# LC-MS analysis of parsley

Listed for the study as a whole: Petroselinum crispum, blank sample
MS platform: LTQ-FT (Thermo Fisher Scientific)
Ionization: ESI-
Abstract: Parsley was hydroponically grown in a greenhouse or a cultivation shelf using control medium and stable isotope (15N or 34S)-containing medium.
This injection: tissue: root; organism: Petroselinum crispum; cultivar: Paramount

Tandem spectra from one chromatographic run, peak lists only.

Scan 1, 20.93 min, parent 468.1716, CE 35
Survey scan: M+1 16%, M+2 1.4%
339.2292 100
384.1891 3
383.2173 3

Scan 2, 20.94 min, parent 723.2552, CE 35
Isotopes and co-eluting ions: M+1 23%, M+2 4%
383.2262 100
703.3046 49

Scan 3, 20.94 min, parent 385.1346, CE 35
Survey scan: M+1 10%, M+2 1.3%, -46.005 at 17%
340.1826 100
339.1494 7

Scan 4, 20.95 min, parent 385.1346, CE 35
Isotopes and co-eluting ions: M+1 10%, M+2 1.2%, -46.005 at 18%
339.1564 100

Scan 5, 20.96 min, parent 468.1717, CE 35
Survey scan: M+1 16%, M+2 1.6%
339.2159 100
384.3091 3

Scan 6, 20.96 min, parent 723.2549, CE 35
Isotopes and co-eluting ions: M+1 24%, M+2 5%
383.2418 100
703.3045 28

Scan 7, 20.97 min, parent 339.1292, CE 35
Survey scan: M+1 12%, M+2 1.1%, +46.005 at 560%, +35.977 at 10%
207.1185 100
161.0481 8
101.0086 3
233.1221 2

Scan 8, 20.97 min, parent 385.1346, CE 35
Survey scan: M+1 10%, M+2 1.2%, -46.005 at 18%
340.2506 100
339.1577 7

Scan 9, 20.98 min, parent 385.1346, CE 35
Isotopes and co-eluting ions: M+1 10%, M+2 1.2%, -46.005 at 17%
339.1643 100

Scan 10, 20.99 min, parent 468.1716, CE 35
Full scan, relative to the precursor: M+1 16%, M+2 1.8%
339.2328 100
384.2642 6
422.2484 2

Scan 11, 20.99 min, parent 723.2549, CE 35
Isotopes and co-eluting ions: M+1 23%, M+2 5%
383.2601 100
703.3564 25

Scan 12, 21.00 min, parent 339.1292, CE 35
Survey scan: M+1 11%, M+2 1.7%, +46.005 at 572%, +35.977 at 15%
207.0144 100
161.0323 6
233.0301 3

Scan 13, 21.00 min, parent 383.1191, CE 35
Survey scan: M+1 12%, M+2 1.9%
365.1311 100
207.0891 77
323.1878 62
113.0018 54
321.1622 28
174.9898 27
160.9980 17
156.9821 16
265.1051 12
159.0225 7
347.3527 4
247.0346 4
128.9294 4
140.9590 3
152.1496 2
277.1140 2

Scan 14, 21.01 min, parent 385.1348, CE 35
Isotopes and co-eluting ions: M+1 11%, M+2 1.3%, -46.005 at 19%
339.1602 100

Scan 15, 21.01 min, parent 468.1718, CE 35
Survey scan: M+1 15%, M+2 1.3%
339.1447 100
384.1539 4
422.1583 3

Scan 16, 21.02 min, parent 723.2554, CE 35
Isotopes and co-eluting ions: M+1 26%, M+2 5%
383.1902 100
703.3469 18

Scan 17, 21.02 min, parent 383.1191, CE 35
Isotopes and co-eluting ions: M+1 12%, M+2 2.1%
365.1504 100
207.1273 85
323.1921 55
113.0302 46
175.0007 41
321.2098 41
156.8850 22
161.0179 15
265.1052 10
347.3392 8
276.9829 8
158.9963 7
247.2151 4
336.9107 4
366.9198 3
294.9341 2

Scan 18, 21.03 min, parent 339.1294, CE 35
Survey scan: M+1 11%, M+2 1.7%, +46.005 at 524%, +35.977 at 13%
207.0218 100
161.0010 7
233.1038 2
100.9030 2

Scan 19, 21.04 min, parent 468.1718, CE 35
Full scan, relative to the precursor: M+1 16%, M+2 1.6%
339.2090 100
383.8325 4

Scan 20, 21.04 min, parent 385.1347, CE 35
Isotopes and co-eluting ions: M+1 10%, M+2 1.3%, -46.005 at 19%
339.1747 100

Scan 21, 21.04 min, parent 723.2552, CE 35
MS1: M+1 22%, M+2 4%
383.1763 100
703.3397 34

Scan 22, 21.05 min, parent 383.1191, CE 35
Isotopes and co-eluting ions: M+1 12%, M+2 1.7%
365.1988 100
207.0370 74
323.1956 55
112.9059 54
174.9653 37
321.1516 24
161.0244 18
157.0526 17
265.2086 10
158.9936 9
140.8674 6
347.1136 6
341.2679 5
173.1465 5
130.9933 4
303.1088 4
247.1447 4
128.9977 3

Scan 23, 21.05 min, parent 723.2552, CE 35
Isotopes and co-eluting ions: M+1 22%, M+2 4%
383.1758 100
703.3804 7

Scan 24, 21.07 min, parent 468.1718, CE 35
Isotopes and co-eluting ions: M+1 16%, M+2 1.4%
339.2505 100
384.2992 5

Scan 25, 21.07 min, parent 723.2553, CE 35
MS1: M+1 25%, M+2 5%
383.2881 100
703.3690 32

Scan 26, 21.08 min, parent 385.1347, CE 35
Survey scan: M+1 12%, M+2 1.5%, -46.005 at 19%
339.1660 100

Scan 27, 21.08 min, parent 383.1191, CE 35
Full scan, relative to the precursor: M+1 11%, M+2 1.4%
365.2159 100
207.0291 98
323.1381 71
112.8673 59
174.8745 48
321.1928 32
161.1158 13
157.0360 12
307.1008 9
347.2931 8
265.0834 7
128.9654 7
115.0184 5
303.2753 5
247.2028 5
159.0293 4
337.2106 4
249.2835 3

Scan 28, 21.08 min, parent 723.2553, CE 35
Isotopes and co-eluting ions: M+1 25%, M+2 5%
383.2322 100
703.3321 9

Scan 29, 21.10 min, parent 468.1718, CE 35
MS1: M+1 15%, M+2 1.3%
339.1473 100
384.1347 3

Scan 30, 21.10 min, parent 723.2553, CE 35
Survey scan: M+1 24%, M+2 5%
383.2106 100
703.3359 47

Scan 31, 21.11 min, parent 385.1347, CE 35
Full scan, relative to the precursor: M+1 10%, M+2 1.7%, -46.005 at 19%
339.1415 100

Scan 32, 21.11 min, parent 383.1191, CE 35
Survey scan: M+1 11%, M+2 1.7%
207.1352 100
365.1664 95
323.0841 65
113.0152 52
174.9150 40
321.1671 34
337.1772 16
156.9754 14
161.0618 12
247.0648 12
307.1737 10
277.2161 9
265.0520 7
130.9906 7
159.0402 5
137.0990 4
142.9606 4
275.1833 4

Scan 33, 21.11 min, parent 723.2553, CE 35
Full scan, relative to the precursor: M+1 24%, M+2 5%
383.1407 100
703.4733 6

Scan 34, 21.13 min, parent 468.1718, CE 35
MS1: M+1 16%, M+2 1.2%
339.2068 100
384.1780 4

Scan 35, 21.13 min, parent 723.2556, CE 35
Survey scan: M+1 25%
383.2374 100
703.3068 35

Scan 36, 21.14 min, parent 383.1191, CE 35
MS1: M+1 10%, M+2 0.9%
365.2336 100
207.0912 93
323.0809 61
113.0187 58
174.9906 27
156.9883 17
321.2175 14
161.0638 12
265.1162 7
158.9206 6
247.2545 5
129.0451 5
277.0138 5
182.9312 3
337.2444 3
134.9142 3
141.0204 3
347.3966 3

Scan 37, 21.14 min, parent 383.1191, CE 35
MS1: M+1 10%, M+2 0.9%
339.1468 100

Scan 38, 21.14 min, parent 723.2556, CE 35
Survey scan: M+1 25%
383.1781 100
703.4080 5

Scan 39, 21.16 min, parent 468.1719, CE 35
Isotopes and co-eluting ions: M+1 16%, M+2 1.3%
339.2821 100

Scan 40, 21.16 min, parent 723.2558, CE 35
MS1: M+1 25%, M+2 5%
383.2734 100
703.3576 36
515.2327 2

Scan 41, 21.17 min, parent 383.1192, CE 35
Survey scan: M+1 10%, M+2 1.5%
365.2336 100
207.1037 71
112.9499 48
323.1151 43
321.2036 33
174.9083 28
157.0533 17
161.1512 14
347.2041 9
265.2520 8
117.0332 4
129.0010 3
115.0314 3
122.9866 3
173.2086 3
130.8600 3
247.1432 2

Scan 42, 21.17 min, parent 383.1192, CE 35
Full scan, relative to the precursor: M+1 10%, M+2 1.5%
339.1599 100

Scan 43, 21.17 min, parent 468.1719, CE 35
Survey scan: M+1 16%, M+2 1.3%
340.3709 100
339.3550 77
441.1652 16
383.1363 8
423.2385 7
381.0344 4

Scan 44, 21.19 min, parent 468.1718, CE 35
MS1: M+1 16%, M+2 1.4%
339.2041 100

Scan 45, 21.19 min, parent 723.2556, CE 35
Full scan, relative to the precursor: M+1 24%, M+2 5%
383.1910 100
703.4422 18

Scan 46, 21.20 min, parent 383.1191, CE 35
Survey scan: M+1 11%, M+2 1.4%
365.2738 100
207.1300 96
323.1465 66
174.9489 61
112.9676 61
321.2231 43
161.0050 26
156.9362 19
265.1651 12
158.9712 7
339.2437 5
129.0464 5
247.1127 5
347.2516 4
114.9555 4
142.9912 3
173.1024 3
125.0034 2

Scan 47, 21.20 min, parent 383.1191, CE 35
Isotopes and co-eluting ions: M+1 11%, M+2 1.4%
339.1527 100

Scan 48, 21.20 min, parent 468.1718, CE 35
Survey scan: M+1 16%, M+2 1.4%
340.1981 100
339.2987 98
384.4244 20
260.9837 8
383.1711 5
385.0377 4
439.9920 3

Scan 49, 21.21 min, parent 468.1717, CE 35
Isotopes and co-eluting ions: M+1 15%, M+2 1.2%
339.1039 100
339.7225 2

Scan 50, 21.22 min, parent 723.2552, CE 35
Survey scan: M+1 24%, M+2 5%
383.2616 100
703.3604 14

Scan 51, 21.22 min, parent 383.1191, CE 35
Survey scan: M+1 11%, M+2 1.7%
365.2393 100
207.0603 87
323.1753 62
112.8880 54
175.0756 52
157.0338 35
321.1971 32
161.0524 22
246.9698 7
128.9081 6
158.9663 5
347.3989 3
117.1436 3
265.2695 3
164.8328 3
337.3213 2
141.1499 2

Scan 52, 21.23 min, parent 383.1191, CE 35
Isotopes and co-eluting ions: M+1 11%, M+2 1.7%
339.1643 100

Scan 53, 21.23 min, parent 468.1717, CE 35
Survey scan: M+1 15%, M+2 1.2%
339.3033 100
340.2255 86
260.7937 23
425.3350 18
451.0512 5

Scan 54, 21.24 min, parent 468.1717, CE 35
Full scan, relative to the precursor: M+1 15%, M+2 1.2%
339.2422 100

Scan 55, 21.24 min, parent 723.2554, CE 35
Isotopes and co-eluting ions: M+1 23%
383.2567 100
703.3159 16

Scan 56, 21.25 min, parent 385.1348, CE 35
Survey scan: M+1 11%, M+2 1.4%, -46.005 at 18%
339.1340 100

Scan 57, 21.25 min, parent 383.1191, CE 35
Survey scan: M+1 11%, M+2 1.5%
207.1004 100
323.1025 73
365.1707 69
112.9977 47
174.9721 33
321.0936 22
161.0268 21
157.0767 10
347.3029 8
336.9156 7
129.0555 6
247.2044 5
114.9457 5
277.1227 4
189.0744 2

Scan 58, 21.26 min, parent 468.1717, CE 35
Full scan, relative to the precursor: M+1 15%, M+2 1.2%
339.2552 100
340.3058 18
383.3931 3
396.2894 3

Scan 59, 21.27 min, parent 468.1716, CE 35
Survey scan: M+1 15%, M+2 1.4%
339.2249 100

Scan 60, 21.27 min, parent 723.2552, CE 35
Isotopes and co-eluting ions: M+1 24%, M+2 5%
383.1556 100
703.3929 14

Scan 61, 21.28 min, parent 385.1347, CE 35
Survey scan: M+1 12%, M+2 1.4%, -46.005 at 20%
339.2494 100

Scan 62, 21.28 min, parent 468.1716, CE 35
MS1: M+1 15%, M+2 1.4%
339.2133 100

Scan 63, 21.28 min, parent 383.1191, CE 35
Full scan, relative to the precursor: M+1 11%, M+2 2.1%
365.2072 100
207.1346 90
323.1802 64
175.0070 61
112.9675 54
156.9208 28
321.1823 25
160.9893 18
265.0357 9
129.0057 8
347.1287 8
124.9818 4
277.1705 4
193.2073 4
172.8746 3
139.0404 3
143.0624 3
337.0253 3

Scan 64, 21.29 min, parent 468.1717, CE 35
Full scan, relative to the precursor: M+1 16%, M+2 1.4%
339.2130 100

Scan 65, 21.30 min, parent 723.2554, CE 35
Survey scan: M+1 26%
383.2050 100
703.3833 16

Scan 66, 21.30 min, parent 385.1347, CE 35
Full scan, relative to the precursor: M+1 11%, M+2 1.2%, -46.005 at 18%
339.1388 100

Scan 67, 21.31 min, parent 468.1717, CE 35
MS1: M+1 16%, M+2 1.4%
339.2406 100
340.2573 43
379.0357 10
260.8715 4

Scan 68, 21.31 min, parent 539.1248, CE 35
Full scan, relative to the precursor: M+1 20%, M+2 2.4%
198.9141 100
503.4332 9
521.2300 8
404.7991 7
495.3977 6
479.0071 6
280.9499 6
389.3666 4
363.2903 3
271.1021 3
155.1363 3

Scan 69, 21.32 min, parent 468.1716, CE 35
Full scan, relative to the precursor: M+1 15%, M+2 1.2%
339.2744 100

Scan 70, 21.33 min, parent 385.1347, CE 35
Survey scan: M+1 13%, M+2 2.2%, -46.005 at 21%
339.1623 100

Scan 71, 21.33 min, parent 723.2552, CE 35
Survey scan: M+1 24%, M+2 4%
383.1487 100
703.3741 25

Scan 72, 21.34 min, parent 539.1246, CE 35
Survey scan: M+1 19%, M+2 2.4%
198.9752 100
521.1300 24
493.4746 22
410.1719 19
350.1646 10
501.1989 9
465.0520 9
446.8179 9
317.2623 6
349.0057 6
274.1913 5
155.0020 4
435.3616 4
477.1956 3
452.9518 3

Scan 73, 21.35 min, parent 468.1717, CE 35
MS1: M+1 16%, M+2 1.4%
339.2392 100

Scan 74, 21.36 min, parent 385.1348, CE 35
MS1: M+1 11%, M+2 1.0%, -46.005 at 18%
339.1663 100
